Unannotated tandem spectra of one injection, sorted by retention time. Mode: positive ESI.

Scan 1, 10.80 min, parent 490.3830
160.0747 (100)
161.0770 (17)
381.8011 (26)

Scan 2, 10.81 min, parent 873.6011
389.2529 (4)
563.3667 (5)
737.4935 (5)
873.6011 (100)

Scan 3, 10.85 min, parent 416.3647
122.0724 (7)
150.0678 (69)
151.0749 (100)
152.0803 (14)
163.0753 (5)
177.0918 (5)
191.1071 (36)
416.3651 (62)

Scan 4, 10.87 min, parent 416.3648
107.0489 (3)
122.0728 (6)
123.0801 (4)
135.0807 (4)
150.0673 (49)
151.0750 (100)
152.0800 (12)
163.0747 (6)
177.0904 (7)
191.1065 (26)
192.1107 (5)
416.3654 (39)

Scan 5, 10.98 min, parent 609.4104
282.3123 (4)
447.2884 (5)
496.3267 (5)
505.3471 (6)
563.3744 (5)
609.4117 (100)

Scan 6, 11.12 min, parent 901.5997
417.2449 (6)
475.2865 (5)
533.3273 (5)
591.3779 (6)
592.3714 (3)
649.4091 (4)
707.4537 (3)
765.4985 (4)
823.5331 (3)
899.1113 (4)
899.6132 (4)
901.5932 (100)

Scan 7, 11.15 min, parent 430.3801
136.0887 (11)
137.0968 (5)
149.0934 (8)
164.0842 (33)
165.0910 (100)
166.0947 (14)
177.0948 (8)
191.1067 (8)
205.1248 (12)
430.3825 (37)

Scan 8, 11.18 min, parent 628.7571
117.0908 (5)
340.1914 (4)
438.2901 (6)
438.7877 (3)
447.2938 (3)
621.4205 (5)
628.7596 (100)

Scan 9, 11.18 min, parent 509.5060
144.0809 (31)
145.0844 (6)
226.2177 (8)
243.2436 (8)
253.2653 (9)
254.2489 (100)
255.2500 (15)
271.2739 (17)
281.2936 (12)
282.2793 (83)
283.2858 (24)
299.3080 (18)
300.3091 (5)
310.3130 (9)
311.3128 (5)
507.3298 (11)

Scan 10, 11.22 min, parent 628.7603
389.2497 (4)
438.2977 (3)
447.3037 (4)
628.7573 (100)

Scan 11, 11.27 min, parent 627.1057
447.2975 (19)
563.3698 (21)
623.6331 (21)
624.0297 (100)
625.0389 (25)

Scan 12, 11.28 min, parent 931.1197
87.0425 (4)
117.0892 (3)
157.1199 (4)
417.2430 (3)
475.2899 (3)
533.3313 (7)
601.8524 (3)
649.4085 (3)
707.4489 (6)
708.4601 (3)
765.5087 (3)
767.4601 (3)
823.5484 (3)
928.1465 (4)
928.6422 (5)
931.1177 (100)

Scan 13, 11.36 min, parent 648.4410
337.1025 (11)
380.7507 (7)
389.2564 (7)
621.4112 (6)
648.4394 (100)

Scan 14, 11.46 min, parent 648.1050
233.1778 (2)
313.7003 (2)
389.2474 (3)
438.7873 (2)
447.2940 (5)
467.3074 (3)
475.2854 (2)
496.3285 (3)
503.3172 (2)
505.3366 (3)
563.3732 (4)
620.3890 (2)
621.4126 (2)
646.5507 (2)
648.1043 (100)

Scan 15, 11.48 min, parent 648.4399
371.2413 (2)
380.2404 (2)
389.2551 (3)
409.2655 (3)
438.2897 (4)
447.3006 (4)
452.2836 (4)
475.2899 (3)
505.3327 (2)
525.3505 (2)
563.3734 (3)
621.4138 (3)
632.0832 (4)
648.4397 (100)

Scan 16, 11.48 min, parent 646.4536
87.0429 (50)
117.0904 (64)
313.2020 (81)
371.2285 (50)
389.2542 (51)
409.2714 (70)
409.7659 (41)
438.2880 (77)
438.7899 (53)
447.2997 (58)
467.3083 (49)
467.8114 (64)
505.3350 (100)
554.3672 (53)
563.3799 (77)
632.0844 (47)
632.4225 (76)

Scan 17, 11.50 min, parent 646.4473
117.0921 (50)
175.1270 (49)
389.2512 (57)
409.2624 (59)
438.2890 (100)
438.7811 (52)
447.3070 (67)
452.2773 (52)
467.3067 (60)
467.8024 (54)
496.3284 (52)
505.3356 (48)
563.3732 (70)
621.4189 (64)
632.4260 (64)

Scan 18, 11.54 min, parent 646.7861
533.3267 (96)
583.3951 (100)

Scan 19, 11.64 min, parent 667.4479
87.0417 (4)
467.3150 (7)
505.3350 (4)
621.4073 (5)
651.4332 (6)
667.4487 (100)

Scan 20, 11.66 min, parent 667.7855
87.0432 (5)
117.0939 (3)
409.2668 (4)
438.2888 (6)
447.3023 (3)
452.2857 (4)
467.3100 (3)
591.3713 (3)
632.4315 (3)
649.4142 (3)
651.4339 (8)
651.7651 (5)
665.6752 (3)
667.7880 (100)

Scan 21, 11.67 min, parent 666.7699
87.0438 (8)
342.2225 (4)
389.2573 (6)
409.2658 (4)
438.2866 (7)
452.2822 (4)
481.3156 (6)
649.4091 (4)
651.4348 (4)
666.7684 (100)

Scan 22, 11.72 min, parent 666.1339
233.1736 (49)
313.2022 (56)
359.2134 (49)
380.2512 (73)
389.2574 (49)
447.2862 (96)
452.2832 (71)
467.3090 (100)
475.2972 (65)
505.3338 (67)
525.8564 (70)
563.3766 (67)
591.3818 (49)
649.4095 (51)
651.7786 (49)
663.4274 (48)

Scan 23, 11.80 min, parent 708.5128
439.2025 (10)
440.2045 (3)
495.2659 (68)
496.2710 (20)
551.3290 (84)
552.3348 (32)
553.3350 (6)
607.2930 (3)
607.3910 (100)
608.3943 (36)
609.4014 (8)
663.4537 (89)
664.4573 (40)
665.4578 (10)
708.5143 (4)

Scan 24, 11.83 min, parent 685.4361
609.4000 (1)
685.4353 (100)

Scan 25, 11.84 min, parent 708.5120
439.2073 (13)
440.2047 (5)
495.2654 (65)
496.2685 (25)
497.2821 (3)
551.3289 (98)
552.3315 (30)
553.3359 (7)
607.3912 (100)
608.3946 (42)
609.4019 (8)
663.4523 (79)
664.4543 (38)
665.4623 (9)

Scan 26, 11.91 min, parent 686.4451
183.1777 (5)
394.2421 (4)
417.2505 (6)
423.2629 (6)
423.7635 (3)
438.2862 (5)
439.3717 (5)
452.2808 (7)
461.3573 (4)
467.4097 (8)
468.4110 (4)
475.2739 (4)
495.4452 (3)
533.3281 (6)
591.3713 (4)
655.4265 (3)
670.7780 (7)
671.1199 (3)
671.4491 (4)
671.7900 (4)
686.4482 (100)

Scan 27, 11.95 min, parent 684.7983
183.1736 (25)
229.1435 (32)
380.2531 (31)
439.3831 (61)
447.2881 (24)
467.4060 (100)
489.3906 (23)
525.3529 (29)
533.3278 (25)
615.4949 (92)
670.7825 (44)
671.1085 (31)
679.4657 (35)

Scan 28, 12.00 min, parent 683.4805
183.1736 (6)
186.1235 (5)
400.2570 (4)
411.3367 (6)
423.2628 (4)
438.2806 (5)
439.3809 (17)
467.4126 (20)
468.4070 (4)
495.4372 (4)
615.4963 (100)
616.4993 (49)
617.5024 (10)
621.4247 (4)

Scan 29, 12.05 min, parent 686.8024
109.1015 (4)
183.1774 (4)
211.2089 (3)
244.1645 (3)
383.3046 (3)
389.2572 (5)
409.2625 (4)
411.3428 (8)
439.2794 (3)
439.3776 (10)
440.3811 (6)
447.2899 (3)
461.3578 (4)
467.4106 (20)
468.4180 (4)
489.3934 (4)
505.3412 (4)
523.4789 (3)
615.4880 (6)
684.4261 (4)
686.7998 (100)

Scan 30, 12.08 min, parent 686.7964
183.1743 (4)
383.3163 (6)
389.2492 (5)
409.2719 (7)
411.3459 (6)
438.2878 (4)
439.3748 (8)
447.2988 (5)
461.3576 (4)
467.4109 (17)
489.3931 (7)
495.4351 (4)
523.4738 (4)
615.4937 (4)
616.5082 (6)
679.4536 (4)
686.8007 (100)

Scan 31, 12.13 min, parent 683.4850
313.2730 (4)
409.2590 (5)
439.3770 (4)
467.4079 (4)
496.8347 (3)
525.3473 (6)
563.3867 (4)
615.4963 (100)
616.5013 (42)
617.4833 (5)
617.5192 (7)
671.1089 (3)

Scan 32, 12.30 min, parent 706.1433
99.0717 (5)
380.2448 (6)
409.7703 (4)
438.2832 (6)
467.3095 (10)
679.4619 (4)
706.1456 (100)

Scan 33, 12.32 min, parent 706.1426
389.2539 (3)
409.2675 (4)
423.7739 (3)
438.7921 (3)
481.2961 (3)
621.4177 (4)
706.1467 (100)

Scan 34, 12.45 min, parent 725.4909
148.9981 (99)
167.0095 (18)
239.2405 (9)
356.2206 (6)
417.2480 (8)
475.2883 (8)
539.3521 (7)
575.5027 (13)
576.5172 (6)
577.5116 (20)
578.5228 (7)
596.4739 (7)
597.4866 (28)
598.4832 (11)
599.5027 (29)
600.5032 (13)
649.4114 (8)
685.4252 (7)
686.4385 (7)
706.4850 (7)
709.4659 (7)
722.4841 (11)
723.4937 (42)
725.4841 (100)

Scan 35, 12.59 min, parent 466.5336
242.2482 (5)
466.5326 (100)

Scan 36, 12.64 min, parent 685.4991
617.5082 (100)
618.5127 (42)
619.5172 (6)

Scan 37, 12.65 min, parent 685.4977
90.9757 (4)
617.5100 (100)
618.5118 (34)
619.5138 (10)

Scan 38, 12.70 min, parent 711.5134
90.9751 (5)
643.4068 (3)
643.5275 (100)
644.5306 (43)
645.5327 (8)

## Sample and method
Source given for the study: food metagenome
Instrument: maXis
Study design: Global FoodOmics survey of fruit and vegetable metabolomes from many different foods, extracted with ethanol and profiled by untargeted LC-MS/MS. Each food item is a separate sample, with blanks and a standard mix as controls.
Preparation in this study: Standard ethanol extraction; C18 reversed-phase UHPLC; Bruker maXis Impact QTOF, positive polarity data-dependent LC-MS/MS.
Method: dilution 1x
Material: Copper Moon Kenyan coffee beans raw
Extract: ethanol
Project: GFOP - Food - Plate16 fruit/veg
MassIVE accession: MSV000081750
